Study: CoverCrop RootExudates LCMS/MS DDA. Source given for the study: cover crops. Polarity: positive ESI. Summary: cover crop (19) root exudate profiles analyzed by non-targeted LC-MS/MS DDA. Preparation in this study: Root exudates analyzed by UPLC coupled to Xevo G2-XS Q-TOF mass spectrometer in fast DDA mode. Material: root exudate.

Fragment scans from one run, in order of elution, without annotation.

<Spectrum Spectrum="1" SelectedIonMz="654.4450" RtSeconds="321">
<productMz>637.471 227.180 631.847 636.464 510.417 638.463 524.389 636.488 396.323 411.313 413.356 228.183 523.391 266.219 300.257 336.221 300.269 562.635 184.079 385.256 558.394 499.587 345.343 228.156 237.768 454.321 479.310 223.172 345.157 581.253</productMz>
<rel_int>100 39 29 25 25 23 23 23 22 22 22 21 20 19 19 19 18 17 17 17 16 16 15 15 15 14 14 13 13 13</rel_int>
</Spectrum>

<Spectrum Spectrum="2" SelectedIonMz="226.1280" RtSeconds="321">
<productMz>196.111 211.134 210.128 196.123 211.146 95.085 117.069 172.119 221.096 181.075 210.188 195.118 158.105 210.259 145.106 146.100 171.079 132.078 171.114 102.092 219.986 55.059 195.107 135.113 99.965 129.065 169.066 181.085 202.995 211.212 107.079 156.080 168.061 98.965 142.081 198.134</productMz>
<rel_int>100 63 62 38 33 22 17 13 12 12 12 11 10 9 9 8 8 7 7 7 7 7 7 6 6 6 6 6 6 6 6 6 6 6 5 5</rel_int>
</Spectrum>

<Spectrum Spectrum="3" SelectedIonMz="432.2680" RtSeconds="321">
<productMz>146.082 128.070 246.170 147.084 247.180</productMz>
<rel_int>100 29 15 4 4</rel_int>
</Spectrum>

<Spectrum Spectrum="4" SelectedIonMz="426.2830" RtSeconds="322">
<productMz>114.093 322.253 268.221 182.158 79.057 426.279 196.165 210.158 385.161 211.160 268.713 185.066 366.209 220.189 325.253 151.038 243.221 276.729 272.119 229.163 369.173 210.148 389.807 335.175 207.074 212.178 274.722 324.239 155.125 229.172 101.013 231.233 245.195 333.768 100.113 244.203</productMz>
<rel_int>100 18 18 15 14 12 12 12 11 11 11 10 10 10 10 9 9 9 9 9 9 8 8 8 8 8 8 8 8 8 7 7 7 7 7 7</rel_int>
</Spectrum>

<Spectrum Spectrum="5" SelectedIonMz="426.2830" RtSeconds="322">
<productMz>114.092 210.152 148.124 100.112 286.246 369.231 105.040 149.024 210.140 277.231 175.089 225.165 274.714 227.177 340.171 99.045 213.191 322.247 269.125 365.122 355.243 325.262 209.172 409.262 301.130 276.729 209.163 214.194 126.092 327.283 408.211 323.236 403.416 268.714 340.271 228.160</productMz>
<rel_int>100 37 36 35 31 30 21 21 20 20 18 17 17 16 16 16 16 15 15 15 14 14 14 13 13 13 13 12 12 12 12 12 12 11 11 11</rel_int>
</Spectrum>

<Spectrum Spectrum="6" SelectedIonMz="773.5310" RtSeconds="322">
<productMz>773.536 695.522 521.230 756.400 729.275 582.356 127.035 730.468 745.384 614.854 764.828 197.130 753.142 757.446 561.000 373.188 419.274 436.179 443.201 512.358 702.154 746.281 764.553</productMz>
<rel_int>100 1 1 1 1 1 1 1 1 1 1 1 1 1 1 1 1 1 1 1 1 1 1</rel_int>
</Spectrum>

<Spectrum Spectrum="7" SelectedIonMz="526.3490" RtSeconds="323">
<productMz>454.331 210.152 114.093 268.209 154.065 114.085 183.040 323.230 449.310 130.060 481.107 358.256 372.950 194.091 352.107 196.166 460.814 323.252 228.157 341.249 408.130 510.198 100.116 487.137 261.015 309.255 340.262 319.217 242.083 200.061 381.287 453.839 299.133 342.248 497.240 509.277</productMz>
<rel_int>100 93 93 62 51 51 49 45 40 40 39 38 38 37 37 36 33 32 32 31 30 30 30 30 29 29 28 28 26 25 24 24 24 24 24 24</rel_int>
</Spectrum>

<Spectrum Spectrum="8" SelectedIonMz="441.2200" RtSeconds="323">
<productMz>299.154 256.188 213.199 441.213 320.161 277.733 155.139 187.141 112.118 277.231 245.156 100.115 115.084 189.169 98.100 265.143 246.106 406.177 360.279 405.213 357.286 137.099 378.313 91.057 127.112 128.139 266.077 305.118 259.213 255.085 279.215 113.032 133.087 359.157 213.205 273.185</productMz>
<rel_int>100 82 78 78 69 67 64 64 63 63 59 55 54 51 49 49 47 47 46 45 44 42 42 40 40 40 40 40 38 37 37 36 36 36 35 35</rel_int>
</Spectrum>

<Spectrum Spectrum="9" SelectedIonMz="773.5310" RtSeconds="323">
<productMz>773.538 446.210 696.075 741.341 556.481 597.907 602.309 409.195 502.991 742.390 691.850 427.340 439.072 449.250 579.309 595.806 331.087 521.078 606.420 716.287 470.102 712.125 725.679 764.015 767.996 608.309 385.195 481.305 487.885 632.684 734.403</productMz>
<rel_int>100 2 1 1 1 1 1 1 1 1 1 1 1 1 1 1 1 1 1 1 1 1 1 1 1 1 1 1 1 1 1</rel_int>
</Spectrum>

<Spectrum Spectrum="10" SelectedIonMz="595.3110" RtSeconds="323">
<productMz>459.144 275.137 455.137 584.048 469.200 179.041 229.044 435.235 441.184 535.275 362.135 447.206 141.076 256.095 275.214 461.136 184.075 555.357 205.210 226.144 559.220 153.065 439.709 510.321 550.186 295.113 472.238 490.171 494.352 216.106 496.683 306.196 310.175 556.922</productMz>
<rel_int>100 65 64 58 54 49 48 44 44 40 39 39 36 36 36 36 35 35 34 34 34 33 33 33 33 32 32 32 32 31 31 29 29 28</rel_int>
</Spectrum>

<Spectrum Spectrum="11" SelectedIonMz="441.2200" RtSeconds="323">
<productMz>114.096 299.155 268.209 353.190 205.074 138.065 323.123 228.205 299.239 279.208 337.222 173.130 208.106 395.182 320.652 405.167 360.271 430.322 241.187 150.072 230.139 328.289 215.080 261.087 326.270 342.141 287.202 423.212 185.131 190.177 382.140 273.119 309.272 414.343 308.159 111.048</productMz>
<rel_int>100 60 34 31 29 27 27 26 25 24 24 23 23 23 23 23 22 22 21 21 21 21 20 20 19 19 18 18 18 18 17 17 17 17 16 16</rel_int>
</Spectrum>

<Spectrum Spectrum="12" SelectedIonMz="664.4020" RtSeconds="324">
<productMz>133.088 647.369 177.111 221.098 536.350 99.046 580.388 143.103 490.199 625.733 182.093 596.865 463.697 634.430 647.309 215.111 620.651 415.268 634.826 283.179 194.062 201.102 284.185 490.655 193.052 454.792 508.334 641.317 655.417</productMz>
<rel_int>100 63 60 49 40 33 32 30 30 30 27 27 26 26 26 23 23 23 23 22 21 21 21 21 20 20 20 20 20</rel_int>
</Spectrum>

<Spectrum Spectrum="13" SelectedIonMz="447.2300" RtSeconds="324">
<productMz>162.082 343.328 144.068 210.158 270.745 330.074 321.217 114.091 149.018 404.196 184.069 187.113 341.233 153.139 398.787 319.098 249.054 327.234 233.066 321.181 184.111 378.830 345.162 229.090 277.234 364.190 391.289 247.190 287.195 175.089 227.197 345.192 359.156 365.201 372.344 263.183</productMz>
<rel_int>100 34 34 29 26 24 23 22 22 21 21 21 21 19 19 19 18 18 18 17 16 16 16 14 14 14 14 14 14 13 13 13 13 13 13 13</rel_int>
</Spectrum>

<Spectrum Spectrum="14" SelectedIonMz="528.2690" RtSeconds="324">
<productMz>200.072 183.045 155.107 154.065 151.114 510.350 242.074 510.365 154.057 114.061 214.159 201.071 511.276 361.059 196.136 375.774 130.049 100.114 293.206 223.147 193.121 201.081 156.106 217.147 103.041 511.255 112.124 139.111 384.220 511.231 309.222 424.651 224.065 266.080 376.128 457.307</productMz>
<rel_int>100 76 62 62 50 37 37 37 37 34 32 31 30 28 28 26 23 22 21 19 18 17 17 17 17 16 16 16 16 15 15 14 14 14 14 14</rel_int>
</Spectrum>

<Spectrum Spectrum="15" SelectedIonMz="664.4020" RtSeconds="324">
<productMz>187.134 89.059 133.087 490.674 647.384 133.095 607.308 515.186 99.040 193.048 641.313 336.106 498.372 177.116 469.023 318.197 393.287 117.051 195.120 407.795 300.220 133.080 351.220 582.889 99.046 437.202 644.261 368.056 419.177 539.219 151.103 321.262 499.221 499.235 534.122 538.312</productMz>
<rel_int>100 84 63 56 51 50 44 41 41 40 40 39 37 36 36 34 34 34 34 32 31 31 31 30 30 27 27 25 25 24 21 21 21 21 21 21</rel_int>
</Spectrum>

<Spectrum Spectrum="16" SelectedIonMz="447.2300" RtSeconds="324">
<productMz>162.077 279.118 114.097 295.204 294.223 162.070 247.121 207.103 389.186 243.214 301.119 251.161 173.132 141.090 361.207 172.156 229.056 246.187 278.216 366.770 368.752 419.197 151.032 429.206 345.202 83.018 341.159 243.174 308.276 324.883 325.162 194.113 219.172 270.113 93.033 193.080</productMz>
<rel_int>100 37 35 34 28 25 23 22 22 20 20 20 19 19 19 18 18 18 18 18 17 17 16 16 16 15 15 14 14 14 14 14 14 14 13 13</rel_int>
</Spectrum>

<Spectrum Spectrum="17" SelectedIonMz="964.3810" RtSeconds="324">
<productMz>964.371 753.716 929.234 427.284 834.230 655.498 761.698 887.604 846.025 479.312 639.109 752.771 673.168 863.501 872.422 947.294 669.487 755.272 719.964 720.612 762.289 836.372 921.130 935.064 934.828 429.363 446.185 736.399 764.640 901.321 935.114 945.865 956.347 763.287 899.398</productMz>
<rel_int>100 4 3 2 2 2 2 2 2 2 2 2 1 1 1 1 1 1 1 1 1 1 1 1 1 1 1 1 1 1 1 1 1 1 1</rel_int>
</Spectrum>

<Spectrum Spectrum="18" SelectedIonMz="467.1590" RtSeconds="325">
<productMz>409.149 181.022 411.100 241.195 432.115 181.033 402.227 450.344 409.165 355.029 168.148 162.125 267.211 409.190 410.149 101.059 301.188 184.088 151.017 320.171 380.748 432.172 97.039 214.065 115.102 207.027 281.921 450.207 262.135 295.135 196.122 341.900 449.251 337.069 377.057 114.089</productMz>
<rel_int>100 53 47 47 43 41 35 31 31 30 29 27 27 27 27 25 25 25 24 22 22 22 21 21 21 21 20 20 19 19 18 18 18 17 17 17</rel_int>
</Spectrum>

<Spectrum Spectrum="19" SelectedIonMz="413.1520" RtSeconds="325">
<productMz>292.942 254.184 228.167 89.061 396.276 115.076 151.040 303.160 332.171 156.077 286.146 177.083 241.171 273.211 284.190 245.061 220.139 120.044 147.053 221.115 267.129 290.226 115.087 123.078 154.126 338.097 149.024 194.144 249.194 397.291 112.081 114.087 144.074 189.086 197.043 215.134</productMz>
<rel_int>100 81 72 70 64 59 59 54 52 47 47 45 45 45 45 44 43 41 40 39 39 39 37 37 36 36 34 34 34 34 33 33 33 33 33 33</rel_int>
</Spectrum>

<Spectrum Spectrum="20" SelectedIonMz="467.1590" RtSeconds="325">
<productMz>411.103 181.032 181.023 220.188 411.084 355.044 114.096 229.166 450.204 125.103 333.268 342.857 209.164 334.131 449.214 129.154 243.150 433.735 295.708 72.042 133.103 354.943 110.069 268.709 340.143 349.166 389.159 297.135 116.069 264.129 275.707 381.157 449.251 156.072 169.003 177.090</productMz>
<rel_int>100 75 60 58 43 36 30 28 26 25 23 23 23 23 22 17 17 17 17 16 16 16 15 15 15 15 15 15 14 14 14 14 14 14 14 14</rel_int>
</Spectrum>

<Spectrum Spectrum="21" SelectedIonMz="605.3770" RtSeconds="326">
<productMz>365.112 285.165 468.995 574.293 541.379 580.217 405.328 509.658 388.207 576.263 408.223 339.748 572.713 89.064 323.130 410.089 340.148 582.821 271.099 447.062 587.285 426.162 368.080 286.235 557.261 585.057 187.105 562.224 562.409 348.139</productMz>
<rel_int>100 82 80 73 68 58 57 57 55 53 49 47 47 45 45 45 43 43 42 42 42 41 39 38 38 38 36 36 36 35</rel_int>
</Spectrum>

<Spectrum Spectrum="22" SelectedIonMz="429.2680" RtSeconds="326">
<productMz>114.091 228.163 114.100 238.067 133.108 247.066 279.205 348.047 178.160 278.112 347.071 127.117 253.118 281.191 365.163 102.071 225.073 295.161 298.875 326.289 330.204 259.149 211.158 348.166 110.105 334.165 323.242 167.072 186.143 227.199 241.086 264.015 298.014 318.227 326.968 347.171</productMz>
<rel_int>100 39 29 23 22 22 13 12 11 11 11 10 10 10 10 9 9 9 9 9 9 8 8 8 8 8 7 7 7 7 7 7 7 7 7 7</rel_int>
</Spectrum>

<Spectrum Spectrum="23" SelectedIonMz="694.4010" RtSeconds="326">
<productMz>677.396 587.271 606.281 177.117 133.087 605.286 187.141 231.162 566.149 678.396 89.068 588.290 587.251 351.201 571.855 283.189 264.162 447.093 605.308 645.388 499.211 252.093 443.229 113.097 187.130 566.932 133.078 647.334 569.314 187.100 425.290 439.179 583.991 559.947 454.214 668.449</productMz>
<rel_int>100 84 58 53 51 47 38 36 33 33 33 32 28 23 22 20 20 20 20 20 19 19 19 18 17 17 17 16 16 16 16 16 14 13 12 12</rel_int>
</Spectrum>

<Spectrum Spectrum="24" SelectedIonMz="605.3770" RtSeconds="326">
<productMz>345.697 89.063 439.098 520.324 177.109 540.874 583.295 133.093 397.308 480.896 241.084 476.694 485.859 421.185 198.089 454.810 480.280 289.195 565.243 198.067 384.184 421.152 541.384 560.307 350.175 437.651 572.345 587.215 147.087 448.174 589.684</productMz>
<rel_int>100 95 89 57 46 44 44 43 37 34 33 33 33 31 30 30 30 29 28 27 27 26 26 26 25 25 25 25 25 25 25</rel_int>
</Spectrum>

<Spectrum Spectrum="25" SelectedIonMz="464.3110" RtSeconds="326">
<productMz>464.309 210.152 114.092 251.094 382.314 420.281 276.722 341.245 166.075 251.107 422.268 439.371 358.262 325.773 453.371 341.256 195.153 193.106 324.250 323.255 429.222 446.277 255.011 115.095 339.134 380.174 211.160 337.212 268.229 283.711 305.150 324.751 333.263 100.119 284.835 352.171</productMz>
<rel_int>100 23 21 13 12 11 10 10 10 9 9 8 8 7 7 7 7 7 7 6 6 6 5 5 5 5 5 5 5 5 5 5 5 5 5 5</rel_int>
</Spectrum>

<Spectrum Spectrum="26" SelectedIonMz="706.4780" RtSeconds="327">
<productMz>676.464 698.489 677.461 680.514 676.449 586.918 577.912 133.086 477.228 552.673 196.130 517.000 634.948 578.406 610.420 642.954 392.297 634.470 641.437 576.807 603.918 633.953 451.266 585.954 466.253 571.314 577.420 494.055 619.306 585.904 517.271 602.222 89.065 497.287 690.184 701.127</productMz>
<rel_int>100 81 50 48 42 40 34 34 30 26 24 24 23 23 23 23 22 22 22 21 21 21 20 20 20 19 19 18 18 17 17 17 16 16 16 16</rel_int>
</Spectrum>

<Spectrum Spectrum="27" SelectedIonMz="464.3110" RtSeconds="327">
<productMz>464.313 268.217 114.091 439.373 155.131 251.092 228.166 387.809 446.355 302.073 268.721 439.394 337.254 117.142 213.196 437.185 114.101 322.262 175.117 435.326 285.153 405.309 215.053 241.159 301.071 322.246 254.869 317.092 184.030 132.103 277.227 326.278 333.265 407.126 323.233 347.242</productMz>
<rel_int>100 20 19 17 12 12 9 8 7 6 6 6 5 4 4 4 4 4 4 3 3 3 3 3 3 3 3 3 3 3 3 3 3 3 3 3</rel_int>
</Spectrum>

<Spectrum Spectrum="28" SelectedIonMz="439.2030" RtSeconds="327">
<productMz>283.190 421.225 207.065 157.047 422.226 281.102 149.023 135.086 210.152 421.176 362.240 351.173 117.068 265.100 227.089 229.086 282.132 112.122 266.224 296.238 325.078 405.331 407.261 409.263 370.229 363.164 209.023 238.217 243.046 250.988 308.253 322.087 375.192 379.191 422.355 151.042</productMz>
<rel_int>100 93 76 61 60 58 43 42 41 38 35 31 29 26 25 25 25 25 24 24 23 23 23 23 22 22 20 20 20 20 20 20 20 20 20 19</rel_int>
</Spectrum>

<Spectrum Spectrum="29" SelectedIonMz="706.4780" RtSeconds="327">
<productMz>706.487 676.463 655.571 634.450 698.515 677.360 697.991 698.479 578.412 641.938 642.967 575.191 667.214 219.100 622.260 689.373 363.228 650.203 578.430 555.163 586.430 662.193 177.118 464.332 494.112 628.465 635.949 620.300 354.241 417.160 433.184 661.339 677.459 641.424 700.770 178.129</productMz>
<rel_int>100 32 14 12 7 7 7 6 6 6 6 4 4 4 4 4 4 4 4 4 4 4 4 3 3 3 3 3 3 3 3 3 3 3 3 3</rel_int>
</Spectrum>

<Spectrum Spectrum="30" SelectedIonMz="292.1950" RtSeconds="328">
<productMz>274.217 246.224 275.223 120.081 163.136 176.142</productMz>
<rel_int>100 17 14 8 5 4</rel_int>
</Spectrum>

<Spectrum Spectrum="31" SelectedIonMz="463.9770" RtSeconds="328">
<productMz>114.091 251.091 268.718 301.072 268.208 276.725 228.165 302.093 446.254 439.360 446.095 281.136 324.757 347.167 115.094 343.229 436.319 100.120 269.221 333.267 440.383 323.239 212.173 340.270 265.146 210.141 297.905 302.075 293.180 151.047 393.237 215.056 326.278 333.281 325.047 245.186</productMz>
<rel_int>100 74 69 56 56 53 50 41 38 35 33 31 31 29 28 28 27 25 24 24 24 23 23 22 22 21 21 21 20 20 20 19 19 19 18 17</rel_int>
</Spectrum>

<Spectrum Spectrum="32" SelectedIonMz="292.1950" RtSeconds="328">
<productMz>274.217 275.221 246.221 120.081 275.233</productMz>
<rel_int>100 14 11 6 3</rel_int>
</Spectrum>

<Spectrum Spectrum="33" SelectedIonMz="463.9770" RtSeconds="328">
<productMz>114.098 324.763 268.214 301.081 251.094 219.176 228.155 110.066 323.242 318.249 302.076 228.168 155.135 111.047 220.184 114.089 276.727 387.800 274.708 97.062 196.170 389.820 446.148 100.110 324.753 182.153 376.183 206.141 390.315 447.200 151.034 273.718 446.846 128.144 291.698 361.178</productMz>
<rel_int>100 99 78 58 57 52 50 49 47 46 46 42 42 40 37 37 36 36 35 34 34 34 33 33 32 31 30 30 30 30 29 29 29 28 28 28</rel_int>
</Spectrum>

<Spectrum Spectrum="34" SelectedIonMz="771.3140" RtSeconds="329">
<productMz>771.318 623.883 551.095 190.052 577.376 539.055 563.645 590.159 356.098 241.110 738.634 492.739 726.181 762.257 163.111 491.180 751.354 761.991 213.160 445.128 509.217 203.091 520.104 635.894 537.110 753.116 762.529 520.062 601.054 754.673 757.594 451.339 571.292 86.095 383.120</productMz>
<rel_int>100 2 2 1 1 1 1 1 1 1 1 1 1 1 1 1 1 1 1 1 1 1 1 1 1 1 1 1 1 1 1 1 1 1 1</rel_int>
</Spectrum>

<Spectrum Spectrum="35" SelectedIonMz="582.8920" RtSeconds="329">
<productMz>210.151 454.335 104.114 480.334 538.243 453.838 510.883 114.090 341.247 358.268 275.219 510.374 574.413 388.277 439.374 275.200 368.122 389.819 322.253 340.258 396.073 462.848 453.346 331.748 337.222 465.385 436.337 323.225 455.331 326.282 259.122 268.227 518.922 563.411</productMz>
<rel_int>100 85 69 62 58 57 50 49 43 40 37 36 35 34 34 33 33 30 28 27 27 27 26 26 26 26 25 23 23 21 20 20 20 19</rel_int>
</Spectrum>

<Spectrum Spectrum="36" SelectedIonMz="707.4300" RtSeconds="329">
<productMz>133.087 221.138 177.111 89.061 175.102 677.464 99.047 143.108 113.093 131.071 381.259 221.130 425.275 187.135 117.095 178.120 309.192 143.100 87.049 275.185 598.757 625.338 690.415 372.138 444.290 87.042 699.000 283.178 134.088 628.419 649.219 575.339 691.333 699.287 223.149 81.070</productMz>
<rel_int>100 38 36 33 23 21 13 11 11 11 11 10 10 10 8 8 8 8 8 8 7 7 7 7 7 7 7 6 6 6 6 6 6 6 6 5</rel_int>
</Spectrum>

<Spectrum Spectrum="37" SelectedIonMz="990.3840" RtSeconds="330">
<productMz>828.321 592.237 829.318 800.334 828.349 810.314 801.337 593.259 565.252 811.313 564.267 801.308 564.238 593.233 237.085 973.331 949.228 566.265 962.393 990.370 333.150 785.009 830.315 837.255 451.328 471.368 536.241 812.187 972.391 782.326</productMz>
<rel_int>100 68 58 27 25 19 18 15 10 9 9 8 7 7 7 5 4 4 4 4 4 4 4 4 3 3 3 3 3 3</rel_int>
</Spectrum>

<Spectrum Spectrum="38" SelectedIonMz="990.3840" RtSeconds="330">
<productMz>828.324 592.239 829.318 564.252 800.329 810.309 592.263 829.351 801.329 565.252 593.253 990.379 811.296 609.277 452.329 536.131 479.151 822.899 950.368 545.223 465.185 517.297 736.277 836.675 249.148 515.202 551.517 756.810 793.270 829.120 919.259 457.171 638.775 719.031 237.085 471.374</productMz>
<rel_int>100 61 54 22 18 17 13 12 12 11 10 9 8 7 6 6 5 5 5 5 5 4 4 4 4 4 4 4 4 4 4 4 4 4 3 3</rel_int>
</Spectrum>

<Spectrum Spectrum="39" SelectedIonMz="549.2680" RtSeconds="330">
<productMz>516.293 184.073 175.047 526.279 516.788 223.076 544.366 405.245 374.674 149.072 435.221 114.091 209.159 127.075 262.108 251.097 273.077 192.150 394.175 288.168 516.273 337.213 304.211 307.734 294.113 330.719 503.181 204.154 272.183 303.167 386.235 422.797 519.788 197.097</productMz>
<rel_int>100 81 71 54 52 50 41 39 38 38 37 36 36 33 33 33 33 32 32 31 31 30 29 29 28 28 27 25 25 25 25 23 23 23</rel_int>
</Spectrum>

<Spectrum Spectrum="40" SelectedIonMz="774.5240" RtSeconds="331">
<productMz>774.529 617.215 652.958 339.122 731.517 117.055 665.157 179.076 431.105 597.455 630.747 525.741 637.192 330.157 371.212 627.253 721.012 654.432 728.421 539.304 547.083 587.934 673.944 692.351 713.151 772.226 415.311 510.151 524.213</productMz>
<rel_int>100 2 1 1 1 1 1 1 1 1 1 1 1 1 1 1 1 1 1 1 1 1 1 1 1 1 1 1 1</rel_int>
</Spectrum>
